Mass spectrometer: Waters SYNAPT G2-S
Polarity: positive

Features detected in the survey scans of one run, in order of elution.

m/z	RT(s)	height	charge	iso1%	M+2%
104.999	1058	1.2e3	-	-	-
279.128	1059	3.9e3	1	19	-
81.070	1059	1.0e3	-	-	-
136.009	1059	9.7e2	-	-	-
255.129	1059	6.5e3	-	-	-
298.169	1059	1.3e3	-	-	-
238.103	1059	1.1e3	-	-	-
177.070	1059	7.6e2	-	-	-
351.099	1059	7.5e2	-	-	-
346.166	1059	8.2e3	-	-	-
324.183	1059	3.6e3	-	-	-
297.137	1059	2.6e3	-	-	-
377.206	1059	1.0e3	1	23	-
184.988	1059	1.0e3	-	-	-
336.146	1063	7.3e2	-	-	-
107.015	1065	9.8e2	-	-	-
347.169	1067	1.8e3	-	-	-
444.164	1068	8.1e2	-	-	-
212.089	1069	9.9e3	-	-	-
444.158	1069	7.8e2	-	-	-
281.143	1069	2.5e3	-	-	-
338.162	1069	2.2e3	-	-	-
71.049	1069	1.5e3	-	-	-
866.278	1069	1.4e3	-	-	-
256.131	1069	1.3e3	-	-	-
354.156	1070	1.1e3	1	21	-
163.038	1072	1.0e3	-	-	-
156.958	1072	9.1e2	-	-	-
176.069	1072	4.5e3	-	-	-
262.054	1072	3.6e3	-	-	-
170.973	1072	8.0e2	-	-	-
171.156	1072	7.4e2	-	-	-
381.202	1073	1.1e3	-	-	-
365.207	1073	9.4e2	-	-	-
332.152	1073	8.8e2	-	-	-
320.152	1073	2.4e3	1	26	-
866.280	1073	1.6e3	-	-	-
340.177	1073	1.1e3	-	-	-
322.168	1073	2.8e3	-	-	-
381.125	1073	1.6e3	-	-	-
233.077	1073	8.2e2	-	-	-
101.004	1073	7.5e2	-	-	-
214.084	1077	8.8e2	-	-	-
238.018	1079	7.7e2	-	-	-
444.032	1080	2.4e3	-	-	-
946.776	1086	8.0e2	2	61	-
317.076	1095	8.1e2	-	-	-
295.122	1097	1.4e3	-	-	-
461.042	1099	8.6e2	-	-	-
351.097	1099	8.9e2	-	-	-
246.072	1099	7.7e2	-	-	-
263.050	1100	1.8e3	1	11	-
147.044	1100	1.0e3	-	-	-
351.100	1100	9.7e2	-	-	-
161.049	1106	8.2e2	-	-	-
178.055	1110	9.7e2	-	-	-
946.280	1110	8.0e2	1	88	-
654.218	1110	4.9e3	-	-	-
244.113	1110	1.3e3	-	-	-
333.323	1110	8.8e2	-	-	-
425.133	1110	8.1e2	-	-	-
444.160	1112	8.7e2	-	-	-
444.156	1113	8.5e2	-	-	-
668.232	1113	1.0e3	-	-	-
866.278	1116	2.1e3	1	53	-
920.278	1116	8.1e2	-	-	-
134.025	1118	8.3e2	-	-	-
132.015	1122	8.4e2	-	-	-
919.284	1122	7.8e2	-	-	-
656.218	1126	1.2e3	-	-	-
814.245	1132	8.2e2	-	-	-
921.276	1135	7.6e2	-	-	-
920.281	1139	8.2e2	-	-	-
946.778	1141	8.0e2	-	-	-
132.015	1142	8.1e2	-	-	-
919.278	1152	9.8e2	-	-	-
178.055	1152	7.8e2	-	-	-
550.604	1152	1.3e3	-	-	-
333.322	1152	1.0e3	-	-	-
813.748	1154	8.5e2	-	-	-
814.251	1155	1.0e3	-	-	-
213.091	1162	8.4e2	-	-	-
919.273	1164	7.8e2	2	77	-
444.158	1165	9.4e2	-	-	-
353.095	1165	1.4e3	-	-	-
668.232	1165	8.6e2	1	47	-
947.274	1165	8.4e2	-	-	-
974.274	1165	8.3e2	-	-	-
655.219	1167	1.9e3	-	-	-
867.280	1167	1.1e3	-	-	-
381.126	1167	7.8e2	-	-	-
360.348	1168	1.0e3	-	-	-
840.754	1178	7.9e2	2	92	-
178.055	1178	8.2e2	-	-	-
150.109	1180	2.2e3	-	-	-
240.225	1182	1.4e3	-	-	-
866.268	1182	1.2e3	-	-	-
814.247	1193	8.1e2	1	43	-
320.153	1193	7.6e2	-	-	-
456.174	1193	1.8e3	-	-	-
919.282	1193	8.9e2	-	-	-
251.027	1199	8.5e2	-	-	-
240.225	1201	1.4e3	-	-	-
668.233	1205	8.5e2	-	-	-
867.281	1206	8.1e2	-	-	-
443.158	1208	1.4e3	-	-	-
974.282	1214	7.5e2	-	-	-
946.787	1216	7.8e2	-	-	-
655.220	1219	1.7e3	-	-	-
81.070	1222	8.7e2	-	-	-
320.152	1229	9.4e2	-	-	-
263.056	1229	8.6e2	-	-	-
866.267	1237	8.8e2	-	-	-
281.145	1241	7.6e2	-	-	-
161.059	1245	7.3e2	-	-	-
814.251	1247	7.8e2	-	-	-
867.284	1249	7.4e2	-	-	-
919.278	1250	7.5e2	1	78	-
668.233	1263	9.9e2	-	-	-
147.157	1265	1.0e3	-	-	-
87.091	1266	7.5e2	-	-	-
946.780	1276	8.0e2	-	-	-
347.169	1276	7.6e2	-	-	-
173.059	1276	8.5e2	-	-	-
656.217	1278	9.1e2	-	-	-
867.281	1278	7.9e2	-	-	-
866.279	1278	1.5e3	-	-	-
240.226	1281	1.0e3	-	-	-
338.161	1283	9.0e2	-	-	-
263.055	1286	9.1e2	-	-	-
866.284	1292	9.9e2	-	-	-
320.151	1293	1.2e3	-	-	-
251.028	1301	1.3e3	-	-	-
81.070	1305	9.7e2	-	-	-
240.225	1305	1.2e3	-	-	-
337.092	1307	8.8e2	-	-	-
347.169	1317	8.2e2	-	-	-
233.077	1318	7.6e2	-	-	-
237.051	1320	7.8e2	-	-	-
334.167	1320	7.6e2	-	-	-
550.606	1321	1.2e3	-	-	-
866.278	1324	1.4e3	-	-	-
237.049	1329	1.1e3	-	-	-
237.052	1330	1.1e3	-	-	-
444.159	1333	8.2e2	-	-	-
136.008	1336	7.3e2	-	-	-
250.070	1341	8.7e2	-	-	-
656.220	1341	9.4e2	-	-	-
178.054	1341	7.4e2	-	-	-
668.234	1343	7.9e2	-	-	-
381.128	1344	7.8e2	-	-	-
237.053	1345	1.1e3	-	-	-
251.028	1349	1.3e3	-	-	-
866.278	1352	1.7e3	-	-	-
353.096	1352	1.1e3	-	-	-
231.100	1354	7.8e2	-	-	-
161.049	1358	8.0e2	-	-	-
81.070	1359	7.7e2	-	-	-
364.175	1359	9.0e2	-	-	-
347.167	1361	8.2e2	-	-	-
656.216	1361	7.5e2	-	-	-
333.318	1362	7.7e2	-	-	-
946.770	1372	7.3e2	-	-	-
237.049	1372	8.1e2	-	-	-
275.039	1374	1.2e3	-	-	-
281.142	1391	7.8e2	-	-	-
320.152	1397	9.7e2	1	27	-
132.016	1398	8.4e2	-	-	-
136.009	1400	8.4e2	-	-	-
655.219	1408	1.2e3	-	-	-
347.171	1413	8.0e2	-	-	-
668.232	1413	8.0e2	-	-	-
237.049	1414	8.1e2	-	-	-
814.247	1414	7.8e2	-	-	-
240.226	1416	9.5e2	-	-	-
655.220	1417	1.2e3	-	-	-
240.226	1422	9.4e2	-	-	-
320.152	1427	1.0e3	-	-	-
656.219	1432	7.8e2	-	-	-
320.152	1444	9.8e2	-	-	-
411.095	1444	7.4e2	-	-	-
866.276	1445	1.2e3	1	36	25
444.158	1447	7.4e2	-	-	-
867.275	1448	7.5e2	-	-	-
313.025	1455	9.1e2	-	-	-
655.214	1468	9.5e2	-	-	-
237.058	1474	7.9e2	-	-	-
262.055	1474	2.7e3	-	-	-
655.220	1477	1.8e3	-	-	-
295.123	1483	8.8e2	-	-	-
364.173	1484	7.9e2	-	-	-
347.168	1484	1.0e3	-	-	-
237.049	1486	1.2e3	-	-	-
444.158	1487	7.7e2	-	-	-
237.052	1487	1.6e3	-	-	-
655.220	1493	1.1e3	1	37	-
866.281	1493	1.0e3	-	-	-
237.058	1495	7.8e2	-	-	-
